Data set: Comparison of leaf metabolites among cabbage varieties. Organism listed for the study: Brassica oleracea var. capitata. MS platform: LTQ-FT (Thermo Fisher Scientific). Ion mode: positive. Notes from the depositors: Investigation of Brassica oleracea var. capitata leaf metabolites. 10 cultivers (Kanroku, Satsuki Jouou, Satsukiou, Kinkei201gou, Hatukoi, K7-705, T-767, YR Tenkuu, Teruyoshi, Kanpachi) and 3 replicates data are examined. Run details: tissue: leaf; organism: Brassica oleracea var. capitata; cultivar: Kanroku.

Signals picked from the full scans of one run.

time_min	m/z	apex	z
35.61	540.928	1.0e4	-
35.64	266.232	4.6e4	-
35.64	1101.766	8.6e3	-
35.64	665.494	8.0e3	-
35.64	611.264	7.3e3	-
35.64	727.329	6.3e3	-
35.67	727.509	1.1e4	-
35.67	1124.602	1.1e4	-
35.74	315.093	2.2e4	-
35.74	308.000	1.9e4	-
35.77	551.351	3.2e4	-
35.77	198.185	1.1e4	-
35.77	463.130	8.9e3	-
35.77	603.366	5.4e3	-
35.81	610.305	1.2e4	-
35.81	851.548	1.1e4	-
35.81	612.289	1.0e4	-
35.81	379.043	9.0e3	-
35.84	608.267	1.4e4	-
35.84	235.174	1.0e4	-
35.84	728.366	8.4e3	-
35.84	379.047	5.4e3	-
35.88	249.206	2.2e4	-
35.88	1102.737	8.7e3	-
35.88	341.250	6.6e3	-
35.91	382.029	2.5e4	-
35.91	540.593	1.1e4	-
35.91	671.463	9.0e3	-
35.94	1132.738	2.1e4	-
35.94	818.914	1.7e4	-
35.94	609.235	9.0e3	-
35.94	613.211	5.3e3	-
35.94	610.186	4.6e3	-
35.98	540.622	8.6e3	-
36.01	659.362	1.1e4	-
36.01	324.207	8.5e3	-
36.04	811.902	1.3e4	-
36.04	1146.754	1.1e4	-
36.04	223.533	1.1e4	-
36.04	469.362	7.1e3	-
